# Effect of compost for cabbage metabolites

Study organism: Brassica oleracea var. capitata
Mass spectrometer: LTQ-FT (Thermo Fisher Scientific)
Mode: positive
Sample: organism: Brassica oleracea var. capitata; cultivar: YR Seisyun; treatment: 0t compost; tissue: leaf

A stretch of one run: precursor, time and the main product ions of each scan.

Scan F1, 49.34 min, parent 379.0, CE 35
intense [50-100%] | 311.0
moderate [10-50%] | 310.0

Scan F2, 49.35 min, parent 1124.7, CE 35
intense [50-100%] | 1065.6, 1066.6
moderate [10-50%] | 1105.7, 1106.6
faint [0-10%] | 863.5, 864.5, 994.6, 995.6, 1037.6, 1038.6, 1095.6, 1096.7

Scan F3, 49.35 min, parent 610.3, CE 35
intense [50-100%] | 397.2, 448.2
moderate [10-50%] | 195.1, 365.2, 398.2, 436.1, 449.3, 577.2
faint [0-10%] | 174.1, 224.2, 236.2, 366.2, 368.2, 369.3, 380.4, 434.2, 437.2, 578.3, 591.3, 592.3

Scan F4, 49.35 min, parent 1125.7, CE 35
intense [50-100%] | 1067.6
moderate [10-50%] | 1066.6, 1107.7
faint [0-10%] | 995.6, 996.7, 1039.6, 1097.7, 1106.7

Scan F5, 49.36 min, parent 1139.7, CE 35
intense [50-100%] | 1081.6
moderate [10-50%] | 1121.6
faint [0-10%] | 1010.6, 1053.7, 1082.6, 1111.7

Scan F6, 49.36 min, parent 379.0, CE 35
intense [50-100%] | 311.0
moderate [10-50%] | 310.1

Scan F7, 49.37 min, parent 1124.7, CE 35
intense [50-100%] | 1065.7, 1066.6
moderate [10-50%] | 1105.6, 1106.6
faint [0-10%] | 864.6, 898.5, 994.6, 995.7, 1037.7, 1038.7, 1095.5, 1096.6

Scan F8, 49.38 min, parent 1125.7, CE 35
intense [50-100%] | 1066.6, 1067.6
moderate [10-50%] | 1106.6, 1107.7
faint [0-10%] | 864.6, 995.7, 996.7, 1038.6, 1039.6, 1096.7

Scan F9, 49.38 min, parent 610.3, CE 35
intense [50-100%] | 397.2, 448.2
moderate [10-50%] | 195.1, 365.2, 368.1, 398.2, 436.1, 449.2, 577.3, 578.3
faint [0-10%] | 196.2, 224.2, 236.2, 337.2, 366.2, 369.2, 434.2, 437.2, 592.3

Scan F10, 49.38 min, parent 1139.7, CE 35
intense [50-100%] | 1081.5
moderate [10-50%] | 1121.6
faint [0-10%] | 1010.5, 1053.7, 1082.7, 1111.6

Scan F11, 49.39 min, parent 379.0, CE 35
intense [50-100%] | 311.0
moderate [10-50%] | 310.0

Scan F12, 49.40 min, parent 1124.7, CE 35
intense [50-100%] | 1065.6, 1066.6
moderate [10-50%] | 1105.7, 1106.6
faint [0-10%] | 863.5, 864.6, 898.7, 899.7, 994.6, 995.7, 1037.6, 1038.6, 1095.7, 1096.6

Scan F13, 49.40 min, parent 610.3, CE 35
intense [50-100%] | 397.2, 448.2
moderate [10-50%] | 195.1, 368.1, 398.3, 436.1, 449.3, 577.3, 578.4
faint [0-10%] | 174.2, 224.1, 236.1, 336.3, 348.1, 365.2, 366.3, 369.2, 434.3, 437.2, 591.3, 592.4

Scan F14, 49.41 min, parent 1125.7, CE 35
intense [50-100%] | 1066.7, 1067.6
moderate [10-50%] | 1066.1, 1106.7, 1107.8
faint [0-10%] | 864.6, 995.1, 995.7, 996.7, 1038.8, 1039.8, 1096.7, 1097.7

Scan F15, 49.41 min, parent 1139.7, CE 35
intense [50-100%] | 1081.5
moderate [10-50%] | 1121.6
faint [0-10%] | 1010.5, 1053.7, 1111.6

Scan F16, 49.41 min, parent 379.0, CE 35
intense [50-100%] | 311.0
moderate [10-50%] | 310.0

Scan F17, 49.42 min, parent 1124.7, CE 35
intense [50-100%] | 1065.8, 1066.7
moderate [10-50%] | 1105.8, 1106.7
faint [0-10%] | 863.6, 864.7, 899.5, 994.6, 995.7, 1038.6, 1067.6, 1095.6, 1096.6

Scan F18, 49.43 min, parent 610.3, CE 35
intense [50-100%] | 397.2, 448.2
moderate [10-50%] | 195.1, 365.2, 368.2, 398.2, 436.2, 449.3, 577.3
faint [0-10%] | 174.2, 224.2, 236.2, 336.2, 348.2, 366.2, 369.3, 404.3, 413.3, 434.3, 437.3, 578.4, 591.3, 592.2

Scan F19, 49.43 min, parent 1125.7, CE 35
intense [50-100%] | 1066.7, 1067.6
moderate [10-50%] | 1065.9, 1106.7, 1107.7
faint [0-10%] | 864.5, 995.6, 996.7, 1038.6, 1039.6, 1096.6, 1097.8

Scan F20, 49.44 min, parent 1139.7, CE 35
intense [50-100%] | 1081.6
moderate [10-50%] | 1121.6
faint [0-10%] | 1010.5, 1053.6, 1111.7

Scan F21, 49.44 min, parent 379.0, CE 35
intense [50-100%] | 311.0
moderate [10-50%] | 310.0

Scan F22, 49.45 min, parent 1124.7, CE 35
intense [50-100%] | 1066.6
moderate [10-50%] | 1065.6, 1106.6
faint [0-10%] | 994.7, 995.7, 1038.6, 1067.6, 1095.8, 1096.7, 1105.6

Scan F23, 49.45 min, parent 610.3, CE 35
intense [50-100%] | 397.3, 448.2
moderate [10-50%] | 195.1, 365.2, 368.2, 398.3, 436.1, 449.2, 577.3, 578.2
faint [0-10%] | 174.2, 224.2, 236.2, 336.2, 366.2, 369.2, 434.2, 437.3, 591.3, 592.3

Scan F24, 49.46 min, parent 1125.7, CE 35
intense [50-100%] | 1066.6, 1067.7
moderate [10-50%] | 1106.6, 1107.6
faint [0-10%] | 864.5, 995.6, 996.6, 1038.7, 1039.6, 1096.6, 1097.6

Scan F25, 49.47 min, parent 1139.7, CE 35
intense [50-100%] | 1081.6
moderate [10-50%] | 1121.6
faint [0-10%] | 1010.5, 1053.6, 1111.5

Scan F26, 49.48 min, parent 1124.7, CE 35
intense [50-100%] | 1065.6, 1066.6
moderate [10-50%] | 1105.6, 1106.6
faint [0-10%] | 994.5, 995.7, 1037.7, 1038.7, 1095.7, 1096.7

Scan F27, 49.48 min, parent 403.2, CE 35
intense [50-100%] | 328.9
moderate [10-50%] | 272.9, 361.0
faint [0-10%] | 212.9, 223.3, 227.2, 268.7, 283.6, 340.5, 371.4, 379.4, 385.2

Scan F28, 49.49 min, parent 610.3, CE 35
intense [50-100%] | 397.3, 448.2
moderate [10-50%] | 195.1, 365.3, 368.2, 398.3, 436.1, 449.2, 577.3
faint [0-10%] | 174.1, 224.2, 236.2, 336.3, 366.3, 369.3, 434.2, 437.2, 578.3, 591.1, 592.3

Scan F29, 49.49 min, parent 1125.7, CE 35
intense [50-100%] | 1066.8, 1067.7
moderate [10-50%] | 1066.0, 1106.6, 1107.7
faint [0-10%] | 864.6, 865.6, 995.6, 996.6, 1038.8, 1039.7, 1063.7, 1096.6, 1097.8

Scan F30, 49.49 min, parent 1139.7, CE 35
intense [50-100%] | 1081.6
moderate [10-50%] | 1121.6
faint [0-10%] | 1010.6, 1053.6, 1111.5, 1121.0

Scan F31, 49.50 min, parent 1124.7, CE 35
intense [50-100%] | 1066.6
moderate [10-50%] | 1065.6, 1106.7
faint [0-10%] | 994.6, 995.7, 1038.8, 1096.7, 1105.7

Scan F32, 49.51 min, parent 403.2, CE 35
intense [50-100%] | 329.0
moderate [10-50%] | 272.7
faint [0-10%] | 268.5, 269.2, 340.5, 341.5, 361.0, 371.0, 385.3, 387.0, 388.3, 389.4

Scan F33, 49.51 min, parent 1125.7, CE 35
intense [50-100%] | 1066.6, 1067.6
moderate [10-50%] | 1106.7, 1107.7
faint [0-10%] | 864.5, 995.6, 996.6, 1038.7, 1039.6, 1096.6, 1097.6

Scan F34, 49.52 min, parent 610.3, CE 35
intense [50-100%] | 397.3, 448.2
moderate [10-50%] | 195.0, 368.2, 398.2, 436.2, 449.3, 577.3, 578.4
faint [0-10%] | 174.2, 224.1, 236.2, 365.2, 366.3, 369.2, 413.4, 434.2, 437.3, 592.3

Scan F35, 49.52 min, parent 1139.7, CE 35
intense [50-100%] | 1081.6
moderate [10-50%] | 1121.6
faint [0-10%] | 1010.6, 1053.6, 1111.7

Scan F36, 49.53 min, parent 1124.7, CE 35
intense [50-100%] | 1065.6, 1066.6
moderate [10-50%] | 1105.7, 1106.6
faint [0-10%] | 863.4, 864.6, 994.6, 995.6, 1037.7, 1038.8, 1067.5, 1095.6, 1096.7

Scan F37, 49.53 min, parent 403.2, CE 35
intense [50-100%] | 328.9
moderate [10-50%] | 328.3, 340.4
faint [0-10%] | 207.2, 213.2, 217.1, 233.3, 235.3, 245.1, 268.9, 272.9, 273.5, 323.4, 330.8, 337.4, 341.1, 343.9, 360.5, 361.4, 367.4, 372.4, 373.0, 376.2, 385.6, 387.1, 388.2, 393.0, 393.8

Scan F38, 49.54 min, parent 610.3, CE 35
intense [50-100%] | 397.3, 448.2
moderate [10-50%] | 195.1, 365.2, 368.2, 398.3, 436.1, 449.2, 577.3
faint [0-10%] | 174.2, 224.1, 236.2, 366.2, 369.2, 413.2, 434.3, 437.2, 578.4, 592.3

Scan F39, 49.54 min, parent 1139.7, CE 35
intense [50-100%] | 1081.6
moderate [10-50%] | 1121.7
faint [0-10%] | 1010.6, 1053.7, 1111.6, 1121.1

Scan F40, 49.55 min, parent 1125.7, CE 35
intense [50-100%] | 1066.7, 1067.6
moderate [10-50%] | 1066.1, 1106.6, 1107.6
faint [0-10%] | 864.6, 995.7, 996.6, 1038.7, 1039.7, 1096.6, 1097.7
